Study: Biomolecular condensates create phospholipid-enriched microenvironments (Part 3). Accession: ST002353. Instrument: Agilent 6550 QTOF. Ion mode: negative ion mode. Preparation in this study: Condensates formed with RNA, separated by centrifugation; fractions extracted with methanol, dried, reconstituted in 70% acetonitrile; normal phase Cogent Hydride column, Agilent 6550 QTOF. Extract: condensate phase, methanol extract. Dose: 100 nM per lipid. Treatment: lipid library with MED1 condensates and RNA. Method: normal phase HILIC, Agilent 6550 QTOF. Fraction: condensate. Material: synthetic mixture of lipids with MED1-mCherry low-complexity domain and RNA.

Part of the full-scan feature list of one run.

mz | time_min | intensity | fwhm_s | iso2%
174.005 | 1.36 | 2.3e4 | 7 | -
226.994 | 1.36 | 2.3e4 | 6 | -
309.000 | 1.36 | 2.1e4 | 9 | -
326.992 | 1.36 | 2.1e4 | 11 | -
255.990 | 1.36 | 2.0e4 | 5 | -
246.980 | 1.36 | 2.0e4 | 7 | -
230.990 | 1.36 | 1.6e4 | 6 | -
213.043 | 1.36 | 1.6e4 | 8 | -
226.003 | 1.36 | 1.5e4 | 7 | -
409.000 | 1.36 | 1.5e4 | 8 | -
367.006 | 1.36 | 1.5e4 | 7 | -
175.982 | 1.36 | 1.4e4 | 4 | -
267.957 | 1.36 | 1.4e4 | 5 | -
242.990 | 1.36 | 1.3e4 | 8 | -
355.009 | 1.36 | 1.3e4 | 8 | -
423.012 | 1.36 | 1.3e4 | 9 | -
815.022 | 1.36 | 1.3e4 | 6 | -
473.010 | 1.36 | 1.2e4 | 7 | -
304.999 | 1.36 | 1.2e4 | 6 | -
505.015 | 1.36 | 1.2e4 | 9 | -
523.013 | 1.36 | 1.1e4 | 7 | -
387.012 | 1.36 | 1.1e4 | 4 | -
469.018 | 1.36 | 1.1e4 | 5 | -
483.022 | 1.36 | 1.1e4 | 7 | -
459.006 | 1.36 | 1.1e4 | 8 | -
297.011 | 1.36 | 1.1e4 | 4 | -
285.005 | 1.36 | 1.1e4 | 4 | -
318.998 | 1.36 | 1.1e4 | 5 | -
274.999 | 1.36 | 1.0e4 | 4 | -
78.919 | 1.36 | 1.0e4 | 4 | -
437.013 | 1.36 | 1.0e4 | 6 | -
289.007 | 1.36 | 1.0e4 | 5 | -
349.011 | 1.36 | 1.0e4 | 15 | -
581.021 | 1.36 | 1.0e4 | 7 | -
331.009 | 1.36 | 9.9e3 | 4 | -
435.019 | 1.36 | 9.9e3 | 7 | -
481.020 | 1.36 | 9.8e3 | 4 | -
419.011 | 1.36 | 9.8e3 | 5 | -
225.004 | 1.36 | 9.7e3 | 7 | -
453.016 | 1.36 | 9.6e3 | 5 | -
337.010 | 1.36 | 9.5e3 | 7 | -
557.024 | 1.36 | 9.5e3 | 7 | -
859.038 | 1.36 | 9.3e3 | 5 | -
371.011 | 1.36 | 9.2e3 | 6 | -
255.090 | 1.36 | 9.1e3 | 6 | -
497.022 | 1.36 | 9.0e3 | 8 | -
406.018 | 1.36 | 9.0e3 | 5 | -
219.989 | 1.36 | 9.0e3 | 5 | -
587.022 | 1.36 | 8.8e3 | 6 | -
208.985 | 1.36 | 8.8e3 | 6 | -
398.021 | 1.36 | 8.6e3 | 5 | -
617.016 | 1.36 | 8.6e3 | 4 | -
573.018 | 1.36 | 8.5e3 | 7 | -
498.019 | 1.36 | 8.5e3 | 7 | -
577.024 | 1.36 | 8.4e3 | 5 | -
551.024 | 1.36 | 8.4e3 | 6 | -
423.327 | 1.36 | 8.3e3 | 4 | -
364.010 | 1.36 | 8.3e3 | 4 | -
663.026 | 1.36 | 8.3e3 | 5 | -
527.021 | 1.36 | 8.2e3 | 5 | -
593.023 | 1.36 | 8.2e3 | 5 | -
633.022 | 1.36 | 8.1e3 | 5 | -
480.021 | 1.36 | 8.0e3 | 6 | -
583.026 | 1.36 | 8.0e3 | 8 | -
675.029 | 1.36 | 7.5e3 | 6 | -
490.986 | 1.38 | 3.3e4 | 5 | -
155.002 | 1.38 | 2.9e4 | 22 | -
164.002 | 1.38 | 2.9e4 | 8 | -
183.004 | 1.38 | 2.8e4 | 5 | -
199.061 | 1.38 | 2.6e4 | 6 | -
427.993 | 1.38 | 2.5e4 | 5 | -
327.992 | 1.38 | 2.2e4 | 5 | -
257.939 | 1.38 | 2.1e4 | 8 | -
259.004 | 1.38 | 1.9e4 | 4 | -
341.006 | 1.38 | 1.8e4 | 16 | -
373.011 | 1.38 | 1.7e4 | 22 | -
359.000 | 1.38 | 1.7e4 | 9 | -
273.134 | 1.38 | 1.5e4 | 5 | -
175.061 | 1.38 | 1.4e4 | 4 | -
195.031 | 1.38 | 1.4e4 | 10 | -
115.004 | 1.38 | 1.4e4 | 5 | -
405.013 | 1.38 | 1.3e4 | 6 | -
323.008 | 1.38 | 1.3e4 | 6 | -
307.004 | 1.38 | 1.3e4 | 5 | -
369.003 | 1.38 | 1.2e4 | 5 | -
596.333 | 1.38 | 1.2e4 | 7 | -
455.015 | 1.38 | 1.2e4 | 7 | -
401.011 | 1.38 | 1.2e4 | 7 | -
285.133 | 1.38 | 1.2e4 | 5 | -
100.004 | 1.38 | 1.1e4 | 5 | -
317.008 | 1.38 | 1.1e4 | 8 | -
228.017 | 1.38 | 1.1e4 | 5 | -
537.021 | 1.38 | 1.1e4 | 8 | -
485.014 | 1.38 | 1.1e4 | 6 | -
563.021 | 1.38 | 1.0e4 | 7 | -
72.993 | 1.38 | 1.0e4 | 4 | -
365.010 | 1.38 | 1.0e4 | 5 | -
198.077 | 1.38 | 1.0e4 | 4 | -
467.017 | 1.38 | 9.9e3 | 7 | -
484.014 | 1.38 | 9.9e3 | 7 | -
385.012 | 1.38 | 9.8e3 | 6 | -
304.014 | 1.38 | 9.8e3 | 4 | -
393.006 | 1.38 | 9.7e3 | 6 | -
599.018 | 1.38 | 9.7e3 | 4 | -
381.014 | 1.38 | 9.7e3 | 6 | -
555.019 | 1.38 | 9.6e3 | 8 | -
399.012 | 1.38 | 9.5e3 | 8 | -
290.003 | 1.38 | 9.3e3 | 6 | -
366.015 | 1.38 | 9.2e3 | 5 | -
559.022 | 1.38 | 9.2e3 | 7 | -
339.011 | 1.38 | 9.0e3 | 6 | -
601.029 | 1.38 | 9.0e3 | 7 | -
451.021 | 1.38 | 9.0e3 | 6 | -
456.019 | 1.38 | 8.9e3 | 6 | -
438.022 | 1.38 | 8.9e3 | 7 | -
561.023 | 1.38 | 8.9e3 | 8 | -
424.018 | 1.38 | 8.9e3 | 4 | -
379.013 | 1.38 | 8.8e3 | 4 | -
232.005 | 1.38 | 8.8e3 | 4 | -
535.014 | 1.38 | 8.8e3 | 7 | -
595.024 | 1.38 | 8.7e3 | 8 | -
414.015 | 1.38 | 8.7e3 | 5 | -
645.026 | 1.38 | 8.6e3 | 6 | -
383.013 | 1.38 | 8.6e3 | 6 | -
575.026 | 1.38 | 8.5e3 | 7 | -
466.019 | 1.38 | 8.5e3 | 7 | -
637.023 | 1.38 | 8.3e3 | 7 | -
553.018 | 1.38 | 8.2e3 | 5 | -
669.027 | 1.38 | 8.2e3 | 5 | -
515.022 | 1.38 | 8.2e3 | 5 | -
629.026 | 1.38 | 8.0e3 | 5 | -
609.025 | 1.38 | 8.0e3 | 7 | -
445.016 | 1.38 | 7.9e3 | 4 | -
589.030 | 1.38 | 7.9e3 | 6 | -
565.023 | 1.38 | 7.8e3 | 5 | -
470.022 | 1.38 | 7.8e3 | 7 | -
279.133 | 1.38 | 7.8e3 | 4 | -
607.028 | 1.38 | 7.8e3 | 6 | -
506.025 | 1.38 | 7.7e3 | 6 | -
640.478 | 1.39 | 3.8e4 | 4 | -
183.033 | 1.39 | 2.4e4 | 10 | -
155.866 | 1.39 | 2.4e4 | 18 | -
185.012 | 1.39 | 2.3e4 | 5 | -
201.040 | 1.39 | 2.1e4 | 6 | -
199.026 | 1.39 | 1.9e4 | 19 | -
586.292 | 1.39 | 1.9e4 | 4 | -
185.026 | 1.39 | 1.7e4 | 5 | -
441.007 | 1.39 | 1.4e4 | 7 | -
142.995 | 1.39 | 1.3e4 | 4 | -
499.019 | 1.39 | 1.2e4 | 5 | -
487.018 | 1.39 | 1.1e4 | 8 | -
121.955 | 1.39 | 1.1e4 | 6 | -
531.022 | 1.39 | 1.1e4 | 7 | -
417.013 | 1.39 | 1.1e4 | 13 | -
501.021 | 1.39 | 1.1e4 | 7 | -
513.023 | 1.39 | 1.0e4 | 5 | -
449.017 | 1.39 | 1.0e4 | 8 | -
482.026 | 1.39 | 1.0e4 | 6 | -
517.016 | 1.39 | 1.0e4 | 17 | -
392.015 | 1.39 | 9.8e3 | 7 | -
569.024 | 1.39 | 9.8e3 | 7 | -
613.024 | 1.39 | 9.7e3 | 7 | -
627.030 | 1.39 | 9.7e3 | 6 | -
611.024 | 1.39 | 9.4e3 | 7 | -
591.022 | 1.39 | 9.3e3 | 7 | -
465.020 | 1.39 | 9.3e3 | 8 | -
479.020 | 1.39 | 9.2e3 | 7 | -
579.022 | 1.39 | 9.2e3 | 6 | -
545.025 | 1.39 | 9.1e3 | 7 | -
384.014 | 1.39 | 9.1e3 | 5 | -
541.015 | 1.39 | 8.9e3 | 5 | -
567.017 | 1.39 | 8.7e3 | 6 | -
631.022 | 1.39 | 8.6e3 | 6 | -
525.023 | 1.39 | 8.5e3 | 5 | -
495.020 | 1.39 | 8.5e3 | 5 | -
619.027 | 1.39 | 8.4e3 | 7 | -
475.123 | 1.39 | 8.3e3 | 7 | -
361.015 | 1.39 | 8.2e3 | 4 | -
529.020 | 1.39 | 8.2e3 | 7 | -
655.025 | 1.39 | 8.0e3 | 6 | -
530.026 | 1.39 | 8.0e3 | 5 | -
471.018 | 1.39 | 7.9e3 | 6 | -
389.011 | 1.39 | 7.8e3 | 7 | -
378.016 | 1.39 | 7.5e3 | 6 | -
153.869 | 1.41 | 3.7e4 | 18 | -
415.006 | 1.41 | 3.6e4 | 9 | -
448.061 | 1.41 | 3.1e4 | 5 | -
136.993 | 1.41 | 3.0e4 | 10 | -
488.237 | 1.41 | 2.9e4 | 10 | -
140.986 | 1.41 | 2.7e4 | 21 | -
396.998 | 1.41 | 2.6e4 | 11 | -
475.062 | 1.41 | 2.4e4 | 5 | -
173.001 | 1.41 | 2.3e4 | 5 | -
461.107 | 1.41 | 1.8e4 | 12 | -
433.075 | 1.41 | 1.5e4 | 5 | -
201.000 | 1.41 | 1.4e4 | 5 | -
492.092 | 1.41 | 1.4e4 | 4 | -
277.183 | 1.41 | 1.3e4 | 9 | -
82.961 | 1.41 | 1.2e4 | 5 | -
420.027 | 1.41 | 9.6e3 | 5 | -
